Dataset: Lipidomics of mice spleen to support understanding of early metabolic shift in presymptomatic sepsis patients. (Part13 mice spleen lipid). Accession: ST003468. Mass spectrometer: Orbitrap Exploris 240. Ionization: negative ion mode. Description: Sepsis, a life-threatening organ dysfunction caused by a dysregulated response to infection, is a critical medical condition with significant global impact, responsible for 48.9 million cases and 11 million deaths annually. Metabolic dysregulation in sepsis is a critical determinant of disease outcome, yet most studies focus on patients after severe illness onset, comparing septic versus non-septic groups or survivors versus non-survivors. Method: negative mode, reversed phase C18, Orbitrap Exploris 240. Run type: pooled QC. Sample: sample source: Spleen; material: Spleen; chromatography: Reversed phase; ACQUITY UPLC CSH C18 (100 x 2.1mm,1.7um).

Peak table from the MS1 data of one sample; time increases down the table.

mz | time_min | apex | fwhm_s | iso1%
1144.083 | 10.71 | 4.9e5 | 32 | -
840.611 | 10.71 | 4.2e5 | 12 | 51
875.145 | 10.72 | 1.7e6 | 10 | 85
803.104 | 10.72 | 1.3e6 | 10 | 76
1003.167 | 10.72 | 3.4e5 | 10 | 77
1141.083 | 10.73 | 3.0e5 | 19 | -
1110.107 | 10.74 | 1.1e6 | 32 | 50
1149.092 | 10.74 | 3.0e5 | 10 | -
1146.090 | 10.75 | 5.7e5 | 23 | 80
1129.177 | 10.75 | 4.6e5 | 11 | -
1138.064 | 10.77 | 6.1e5 | 8 | 71
1136.064 | 10.77 | 4.1e5 | 8 | 81
988.046 | 10.91 | 5.5e5 | 9 | 66
764.581 | 10.92 | 2.3e6 | 13 | 48
743.139 | 10.92 | 1.6e6 | 12 | 67
978.154 | 10.92 | 4.0e5 | 10 | 89
986.048 | 10.92 | 4.0e5 | 9 | 86
891.176 | 10.96 | 7.4e5 | 10 | 84
801.126 | 10.96 | 5.6e5 | 11 | 64
977.152 | 10.96 | 5.1e5 | 9 | -
996.077 | 10.96 | 4.5e5 | 9 | 97
1131.132 | 10.97 | 8.4e5 | 13 | 100
957.120 | 10.97 | 4.5e5 | 14 | -
990.044 | 10.97 | 2.9e5 | 10 | -
810.527 | 10.98 | 4.7e5 | 11 | -
872.497 | 10.98 | 2.7e5 | 13 | 54
956.121 | 11.00 | 8.6e5 | 13 | -
856.607 | 11.01 | 7.9e5 | 13 | 57
953.122 | 11.02 | 1.7e6 | 14 | 87
1064.136 | 11.03 | 3.8e5 | 27 | -
1143.158 | 11.03 | 3.2e5 | 23 | 47
1071.167 | 11.04 | 2.7e6 | 11 | 97
1062.139 | 11.04 | 4.7e5 | 24 | -
1139.154 | 11.05 | 8.3e5 | 25 | 94
1063.136 | 11.07 | 5.3e5 | 26 | -
818.531 | 11.07 | 4.8e5 | 11 | 53
1061.138 | 11.07 | 4.3e5 | 25 | -
493.242 | 11.07 | 2.9e5 | 39 | -
1088.159 | 11.08 | 5.7e5 | 27 | 93
256.955 | 11.08 | 4.6e5 | 107 | -
880.501 | 11.09 | 3.1e5 | 11 | 56
210.950 | 11.10 | 5.7e5 | 109 | -
1065.135 | 11.10 | 2.9e5 | 26 | -
842.529 | 11.12 | 3.2e5 | 11 | 45
249.978 | 11.15 | 2.3e6 | 3 | -
235.926 | 11.15 | 1.8e6 | 3 | -
239.949 | 11.15 | 1.1e6 | 3 | -
225.897 | 11.15 | 1.1e6 | 3 | -
215.868 | 11.15 | 6.9e5 | 10 | -
1206.061 | 11.15 | 6.5e5 | 11 | 115
221.025 | 11.15 | 6.4e5 | 22 | -
231.931 | 11.15 | 5.4e5 | 3 | -
1162.054 | 11.15 | 4.8e5 | 13 | 68
936.111 | 11.15 | 4.7e5 | 12 | -
217.865 | 11.15 | 4.6e5 | 13 | -
205.988 | 11.15 | 4.4e5 | 5 | -
229.921 | 11.15 | 4.0e5 | 21 | -
1066.085 | 11.15 | 4.0e5 | 5 | 86
1160.055 | 11.15 | 3.9e5 | 12 | 89
241.946 | 11.15 | 3.6e5 | 5 | -
1216.087 | 11.15 | 3.4e5 | 3 | 109
938.110 | 11.15 | 3.4e5 | 11 | 74
1170.085 | 11.15 | 3.2e5 | 3 | 108
1132.060 | 11.15 | 3.2e5 | 7 | 73
231.917 | 11.15 | 3.1e5 | 3 | -
1036.116 | 11.15 | 3.0e5 | 3 | -
227.894 | 11.15 | 2.9e5 | 3 | -
1056.060 | 11.15 | 2.8e5 | 5 | 80
983.205 | 11.18 | 6.2e5 | 12 | 94
937.110 | 11.19 | 3.7e5 | 16 | -
935.111 | 11.20 | 3.5e5 | 24 | -
1187.135 | 11.21 | 5.3e5 | 24 | 92
1190.135 | 11.21 | 3.1e5 | 23 | -
1196.031 | 11.22 | 6.3e5 | 11 | 98
858.581 | 11.22 | 3.4e5 | 16 | 54
1198.030 | 11.23 | 9.2e5 | 12 | 80
1188.002 | 11.24 | 2.8e5 | 11 | -
776.559 | 11.35 | 9.3e5 | 21 | 51
1071.169 | 11.38 | 1.5e6 | 12 | 101
1001.075 | 11.42 | 3.7e5 | 11 | -
1080.142 | 11.42 | 2.7e5 | 13 | 106
1007.105 | 11.43 | 5.2e5 | 12 | -
789.144 | 11.43 | 3.0e5 | 10 | 74
1070.115 | 11.43 | 2.8e5 | 11 | -
986.048 | 11.44 | 2.5e6 | 13 | 85
996.077 | 11.44 | 2.0e6 | 12 | 80
978.018 | 11.44 | 8.9e5 | 12 | 73
861.183 | 11.44 | 8.4e5 | 10 | 74
815.178 | 11.44 | 6.4e5 | 11 | -
976.020 | 11.44 | 6.0e5 | 11 | 75
1012.129 | 11.44 | 4.9e5 | 13 | 62
1002.099 | 11.44 | 3.4e5 | 11 | 58
1072.103 | 11.44 | 2.7e5 | 20 | 66
977.153 | 11.45 | 2.1e6 | 12 | 87
816.179 | 11.45 | 5.4e5 | 9 | 76
1010.130 | 11.45 | 5.0e5 | 13 | -
949.159 | 11.47 | 4.9e5 | 14 | 87
1000.073 | 11.48 | 7.7e5 | 13 | -
1006.105 | 11.48 | 7.0e5 | 11 | -
1011.129 | 11.48 | 4.8e5 | 13 | -
1008.103 | 11.48 | 4.2e5 | 11 | -
840.612 | 11.58 | 4.9e5 | 15 | 52
752.559 | 11.59 | 6.7e5 | 13 | 46
1139.154 | 11.72 | 4.2e5 | 27 | -
1063.137 | 11.72 | 3.2e5 | 26 | 71
1152.026 | 11.73 | 3.2e5 | 13 | 88
1124.169 | 11.76 | 5.0e5 | 3 | 91
700.528 | 11.77 | 1.3e6 | 14 | 40
792.554 | 11.80 | 6.8e5 | 13 | 50
1028.160 | 11.81 | 2.1e6 | 21 | 56
205.840 | 11.81 | 5.1e5 | 84 | -
207.837 | 11.81 | 4.7e5 | 97 | -
768.554 | 11.83 | 1.3e6 | 12 | 48
1198.030 | 11.83 | 6.5e5 | 12 | 78
1196.031 | 11.83 | 4.1e5 | 12 | 98
778.575 | 11.84 | 3.7e5 | 13 | 46
1208.058 | 11.85 | 3.1e5 | 13 | 71
1188.136 | 11.86 | 2.8e5 | 15 | 97
1229.204 | 11.94 | 4.8e5 | 10 | 108
1071.169 | 11.94 | 4.8e5 | 24 | 89
1163.217 | 11.94 | 4.6e5 | 10 | -
1140.155 | 11.94 | 3.9e5 | 28 | -
1161.218 | 11.95 | 3.9e5 | 10 | 103
1175.177 | 11.95 | 3.3e5 | 13 | -
219.845 | 11.96 | 6.9e5 | 104 | -
1115.213 | 11.96 | 6.6e5 | 10 | 107
1153.187 | 11.96 | 3.2e5 | 12 | 73
1252.105 | 11.96 | 2.8e5 | 11 | 70
1179.204 | 11.96 | 2.7e5 | 9 | 94
1141.153 | 11.97 | 4.1e5 | 26 | -
1088.158 | 11.97 | 3.1e5 | 26 | 97
948.489 | 11.97 | 2.9e5 | 12 | 60
1147.100 | 11.97 | 2.9e5 | 35 | 101
1164.215 | 11.98 | 2.9e5 | 11 | -
882.622 | 11.99 | 4.8e5 | 14 | 59
818.531 | 12.00 | 7.7e5 | 12 | 50
880.501 | 12.00 | 4.9e5 | 12 | -
1171.217 | 12.00 | 3.2e5 | 14 | 105
817.157 | 12.00 | 2.9e5 | 14 | 79
1090.158 | 12.00 | 2.8e5 | 26 | -
221.842 | 12.01 | 4.5e5 | 103 | -
1120.214 | 12.01 | 3.0e5 | 13 | 79
1057.224 | 12.02 | 7.7e5 | 13 | 99
878.135 | 12.02 | 3.2e5 | 21 | -
1146.100 | 12.03 | 2.8e5 | 39 | -
803.628 | 12.08 | 1.0e6 | 13 | -
1110.120 | 12.09 | 6.9e5 | 14 | -
1113.125 | 12.09 | 4.4e5 | 13 | -
776.559 | 12.11 | 1.3e6 | 12 | -
877.138 | 12.11 | 4.8e5 | 20 | -
1100.176 | 12.11 | 3.5e5 | 11 | -
1079.188 | 12.12 | 1.9e6 | 12 | 95
893.155 | 12.12 | 1.8e6 | 11 | 86
1102.088 | 12.12 | 1.7e6 | 12 | 75
1029.191 | 12.12 | 1.6e6 | 9 | 93
1003.170 | 12.12 | 1.5e6 | 11 | -
1100.089 | 12.12 | 1.5e6 | 12 | 94
1001.171 | 12.12 | 1.3e6 | 11 | 97
1129.169 | 12.12 | 1.2e6 | 12 | 62
1092.058 | 12.12 | 1.0e6 | 12 | 84
876.145 | 12.12 | 6.5e5 | 15 | -
1017.197 | 12.12 | 5.8e5 | 11 | 47
804.631 | 12.12 | 5.1e5 | 14 | -
1129.040 | 12.12 | 4.1e5 | 10 | 92
1127.045 | 12.12 | 3.0e5 | 10 | -
965.195 | 12.13 | 2.6e6 | 13 | 87
1127.169 | 12.13 | 1.3e6 | 12 | -
1139.064 | 12.13 | 9.3e5 | 12 | -
1136.065 | 12.13 | 8.9e5 | 12 | 99
202.079 | 12.13 | 8.0e5 | 29 | -
875.144 | 12.13 | 6.9e5 | 19 | -
1090.060 | 12.13 | 6.7e5 | 12 | 109
1141.062 | 12.13 | 4.5e5 | 12 | 66
1095.057 | 12.13 | 4.0e5 | 12 | 64
777.563 | 12.14 | 6.8e5 | 12 | -
1111.122 | 12.14 | 6.5e5 | 13 | 90
803.104 | 12.14 | 4.4e5 | 11 | 71
1099.175 | 12.14 | 3.5e5 | 12 | -
829.643 | 12.14 | 3.4e5 | 14 | -
1016.197 | 12.15 | 1.1e6 | 10 | -
1031.191 | 12.15 | 9.2e5 | 11 | 61
1131.172 | 12.15 | 3.9e5 | 12 | -
1138.063 | 12.16 | 1.3e6 | 14 | -
1128.170 | 12.16 | 1.2e6 | 12 | -
1004.170 | 12.16 | 1.0e6 | 11 | 75
1140.063 | 12.16 | 7.9e5 | 13 | -
1094.058 | 12.16 | 7.2e5 | 11 | -
1083.190 | 12.16 | 6.4e5 | 11 | 47
1128.039 | 12.16 | 4.9e5 | 12 | -
1105.091 | 12.16 | 4.7e5 | 14 | -
897.152 | 12.16 | 3.9e5 | 10 | -
1101.173 | 12.16 | 3.6e5 | 12 | 65
1126.036 | 12.16 | 3.0e5 | 12 | -
953.121 | 12.19 | 6.2e5 | 19 | 80
726.544 | 12.19 | 2.8e5 | 23 | -
806.591 | 12.20 | 2.2e6 | 14 | -
807.595 | 12.23 | 1.1e6 | 14 | 29
1072.106 | 12.24 | 3.0e5 | 15 | -
1062.066 | 12.24 | 2.8e5 | 13 | 68
1029.155 | 12.26 | 1.3e6 | 7 | -
1198.028 | 12.27 | 6.0e5 | 11 | 80
1206.058 | 12.27 | 3.5e5 | 8 | 105
1196.029 | 12.27 | 3.5e5 | 13 | 106
1030.158 | 12.30 | 5.7e5 | 7 | 50
1161.218 | 12.31 | 6.6e5 | 11 | 106
1115.213 | 12.31 | 6.2e5 | 12 | -
1229.204 | 12.31 | 5.9e5 | 11 | 105
1116.213 | 12.32 | 7.4e5 | 12 | 99
1252.104 | 12.32 | 4.9e5 | 13 | 72
1153.187 | 12.32 | 4.7e5 | 12 | 82
1240.076 | 12.32 | 3.1e5 | 11 | 109
1179.203 | 12.32 | 2.7e5 | 12 | 101
1242.075 | 12.33 | 5.7e5 | 11 | 76
1151.188 | 12.33 | 3.3e5 | 11 | 112
1232.197 | 12.35 | 5.8e5 | 11 | 73
1250.106 | 12.35 | 3.4e5 | 11 | 107
1064.188 | 12.52 | 2.1e6 | 12 | 90
1070.206 | 12.52 | 3.2e5 | 14 | 52
1041.089 | 12.52 | 3.1e5 | 18 | 22
1035.100 | 12.53 | 1.0e6 | 18 | -
1036.096 | 12.55 | 1.8e6 | 18 | 77
1051.116 | 12.55 | 3.5e5 | 16 | -
1034.098 | 12.56 | 1.2e6 | 18 | -
857.665 | 12.56 | 5.4e5 | 14 | -
1132.132 | 12.56 | 3.2e5 | 14 | -
1010.234 | 12.56 | 3.0e5 | 14 | -
726.544 | 12.57 | 6.5e5 | 13 | -
1040.228 | 12.57 | 6.5e5 | 14 | -
1007.235 | 12.57 | 4.9e5 | 14 | 92
1133.130 | 12.57 | 3.9e5 | 11 | 64
963.270 | 12.58 | 5.7e5 | 10 | 85
1069.206 | 12.58 | 2.8e5 | 16 | -
1078.236 | 12.58 | 2.8e5 | 13 | 99
752.559 | 12.59 | 1.1e6 | 14 | 48
1139.153 | 12.59 | 5.4e5 | 12 | -
1131.131 | 12.59 | 3.9e5 | 10 | -
1106.138 | 12.59 | 3.3e5 | 12 | 70
833.610 | 12.60 | 9.3e5 | 28 | 28
1061.141 | 12.60 | 3.9e5 | 12 | -
1104.141 | 12.60 | 3.6e5 | 12 | -
1009.234 | 12.61 | 4.6e5 | 13 | -
1063.134 | 12.61 | 4.4e5 | 10 | -
923.646 | 12.61 | 3.4e5 | 14 | 57
832.607 | 12.64 | 1.9e6 | 28 | -
1143.139 | 12.64 | 3.4e5 | 14 | 57
1062.137 | 12.64 | 3.2e5 | 12 | -
1089.158 | 12.64 | 2.8e5 | 13 | -
1052.172 | 12.68 | 5.5e5 | 10 | 102
1051.176 | 12.71 | 4.7e5 | 9 | -
1062.066 | 12.72 | 7.6e5 | 8 | 72
1070.092 | 12.72 | 5.5e5 | 5 | 94
1060.067 | 12.72 | 4.7e5 | 8 | 78
352.853 | 12.72 | 3.2e5 | 3 | -
1080.125 | 12.72 | 2.9e5 | 5 | -
239.949 | 12.72 | 2.8e5 | 4 | -
778.574 | 12.74 | 3.2e5 | 8 | 44
440.889 | 12.74 | 2.8e5 | 120 | -
1024.177 | 12.77 | 3.9e5 | 14 | -
1090.060 | 12.79 | 2.8e6 | 12 | 89
1105.083 | 12.79 | 1.3e6 | 12 | -
1107.085 | 12.79 | 2.8e5 | 11 | -
897.153 | 12.82 | 4.7e5 | 19 | 41
921.150 | 12.82 | 2.7e5 | 9 | 59
1106.083 | 12.83 | 6.4e5 | 23 | -
796.576 | 12.83 | 5.6e5 | 13 | -
1086.136 | 12.87 | 2.9e5 | 5 | -
862.557 | 12.90 | 3.5e5 | 14 | 59
205.840 | 12.92 | 3.6e5 | 20 | -
215.868 | 12.93 | 2.8e5 | 23 | -
207.837 | 12.94 | 3.8e5 | 21 | -
221.842 | 12.96 | 3.7e5 | 24 | -
610.541 | 13.00 | 6.1e5 | 10 | 44
1057.224 | 13.03 | 4.7e5 | 14 | 98
1057.093 | 13.04 | 5.8e5 | 7 | 62
1107.093 | 13.04 | 3.1e5 | 12 | -
1302.041 | 13.04 | 2.7e5 | 17 | 100
1104.085 | 13.05 | 2.1e6 | 8 | -
1110.118 | 13.05 | 1.6e6 | 9 | 96
1055.091 | 13.05 | 4.7e5 | 7 | 88
1117.139 | 13.05 | 2.8e5 | 24 | -
1138.064 | 13.06 | 4.2e5 | 16 | 78
1128.036 | 13.06 | 2.9e5 | 8 | 79
1004.170 | 13.07 | 2.6e6 | 8 | 70
803.105 | 13.07 | 2.1e6 | 6 | -
880.141 | 13.07 | 9.0e5 | 7 | 37
806.103 | 13.07 | 6.6e5 | 6 | 50
1037.194 | 13.07 | 5.9e5 | 6 | 83
1165.050 | 13.07 | 3.6e5 | 6 | -
1127.172 | 13.07 | 3.6e5 | 17 | 88
1136.066 | 13.07 | 2.9e5 | 18 | 105
1151.023 | 13.08 | 1.0e6 | 6 | -
1150.022 | 13.08 | 8.9e5 | 6 | -
728.560 | 13.08 | 2.9e5 | 7 | -
1152.021 | 13.09 | 1.3e6 | 6 | 83
1162.052 | 13.09 | 1.2e6 | 6 | 72
1160.053 | 13.09 | 9.5e5 | 7 | 94
1089.156 | 13.09 | 8.9e5 | 6 | 89
325.184 | 13.09 | 5.5e5 | 18 | -
858.622 | 13.09 | 4.8e5 | 10 | 64
1240.072 | 13.09 | 2.7e5 | 6 | 113
1141.151 | 13.10 | 2.4e6 | 8 | -
1139.153 | 13.10 | 2.2e6 | 8 | -
1061.139 | 13.10 | 1.9e6 | 6 | 92
1143.141 | 13.10 | 1.3e6 | 7 | 52
718.538 | 13.10 | 3.8e5 | 6 | 49
1078.164 | 13.10 | 3.4e5 | 6 | -
1170.081 | 13.10 | 3.1e5 | 6 | 78
1232.195 | 13.11 | 8.2e5 | 5 | -
1252.105 | 13.11 | 6.9e5 | 5 | 69
1242.073 | 13.11 | 4.5e5 | 6 | 81
1152.187 | 13.12 | 6.7e5 | 5 | -
1250.104 | 13.12 | 4.3e5 | 5 | 99
1181.202 | 13.12 | 4.3e5 | 6 | 70
1099.192 | 13.12 | 4.0e5 | 4 | -
1234.185 | 13.12 | 3.8e5 | 5 | -
1217.141 | 13.12 | 3.3e5 | 3 | -
1229.204 | 13.13 | 7.6e5 | 5 | -
1289.171 | 13.13 | 5.4e5 | 5 | 104
1097.208 | 13.13 | 4.1e5 | 5 | -
1219.137 | 13.13 | 4.0e5 | 5 | 70
339.200 | 13.13 | 3.6e5 | 11 | -
683.172 | 13.15 | 8.9e5 | 4 | -
684.173 | 13.15 | 6.8e5 | 3 | -
1292.169 | 13.15 | 5.8e5 | 5 | 77
1180.124 | 13.16 | 2.2e6 | 8 | -
1182.123 | 13.16 | 2.2e6 | 10 | -
1236.144 | 13.16 | 1.8e6 | 9 | 113
1184.125 | 13.16 | 9.4e5 | 11 | -
1213.155 | 13.16 | 6.1e5 | 6 | 64
1017.197 | 13.16 | 3.2e5 | 8 | -
1235.143 | 13.17 | 1.4e6 | 6 | -
1198.188 | 13.17 | 1.3e6 | 11 | -
1146.093 | 13.18 | 1.3e6 | 7 | 95
227.496 | 13.18 | 8.0e5 | 6 | -
242.943 | 13.18 | 8.0e5 | 19 | -
1131.135 | 13.18 | 7.5e5 | 6 | -
1100.431 | 13.19 | 2.7e6 | 4 | 97
803.196 | 13.19 | 1.9e6 | 4 | 71
878.215 | 13.19 | 1.7e6 | 3 | 61
1135.250 | 13.19 | 1.5e6 | 5 | -
299.044 | 13.19 | 1.4e6 | 5 | -
877.210 | 13.19 | 1.4e6 | 5 | -
1098.207 | 13.19 | 1.2e6 | 6 | -
1134.249 | 13.19 | 1.1e6 | 4 | -
1216.100 | 13.19 | 1.1e6 | 5 | 78
275.072 | 13.19 | 8.3e5 | 5 | -
1220.112 | 13.19 | 7.2e5 | 6 | -
997.075 | 13.19 | 6.4e5 | 8 | -
935.111 | 13.20 | 3.0e6 | 5 | 85
1100.146 | 13.20 | 2.5e6 | 3 | 90
298.047 | 13.20 | 2.4e6 | 5 | -
1181.126 | 13.20 | 2.2e6 | 10 | -
203.074 | 13.20 | 1.7e6 | 5 | -
1183.123 | 13.20 | 1.4e6 | 11 | -
201.071 | 13.20 | 1.0e6 | 5 | -
275.322 | 13.20 | 9.8e5 | 4 | -
274.822 | 13.20 | 8.8e5 | 5 | -
1145.092 | 13.20 | 8.7e5 | 8 | -
1144.158 | 13.20 | 7.5e5 | 8 | -
1203.140 | 13.20 | 7.2e5 | 6 | -
953.121 | 13.21 | 2.2e6 | 6 | -
954.123 | 13.21 | 2.2e6 | 7 | 81
982.117 | 13.21 | 1.9e6 | 5 | 79
800.625 | 13.21 | 1.2e6 | 3 | 66
1043.175 | 13.21 | 8.9e5 | 5 | 98
1241.142 | 13.21 | 6.4e5 | 5 | -
1185.124 | 13.21 | 5.4e5 | 8 | -
981.116 | 13.22 | 1.8e6 | 6 | -
921.149 | 13.22 | 1.0e6 | 4 | 89
1133.250 | 13.22 | 9.7e5 | 3 | -
996.079 | 13.22 | 8.8e5 | 5 | -
1199.189 | 13.23 | 1.3e6 | 10 | 95
812.541 | 13.23 | 1.2e6 | 4 | -
1174.232 | 13.23 | 6.5e5 | 5 | -
1190.157 | 13.25 | 2.2e6 | 9 | 78
1221.186 | 13.25 | 1.8e6 | 8 | 110
1225.183 | 13.25 | 1.1e6 | 12 | -
995.078 | 13.25 | 7.3e5 | 3 | -
801.126 | 13.25 | 2.8e5 | 6 | -
1188.158 | 13.26 | 1.9e6 | 14 | 93
1381.859 | 13.26 | 6.0e5 | 4 | 97
662.573 | 13.26 | 6.0e5 | 3 | 48
1202.117 | 13.26 | 5.7e5 | 2 | 47
1201.118 | 13.26 | 3.9e5 | 3 | -
998.077 | 13.26 | 3.1e5 | 4 | 92
778.575 | 13.28 | 1.5e6 | 5 | 50
1289.171 | 13.28 | 1.4e6 | 14 | 106
764.559 | 13.28 | 5.3e5 | 3 | -
1242.165 | 13.28 | 3.4e5 | 12 | -
1025.240 | 13.28 | 3.3e5 | 7 | -
1015.090 | 13.28 | 2.8e5 | 10 | -
1213.155 | 13.29 | 1.1e6 | 16 | 76
1211.156 | 13.29 | 9.4e5 | 14 | 92
1226.181 | 13.29 | 5.4e5 | 6 | 60
1324.305 | 13.29 | 3.4e5 | 3 | -
1223.184 | 13.30 | 1.9e6 | 13 | 86
1057.224 | 13.30 | 9.0e5 | 4 | 92
843.660 | 13.30 | 8.5e5 | 4 | 48
1039.211 | 13.30 | 7.2e5 | 7 | 87
794.570 | 13.30 | 6.9e5 | 5 | 42
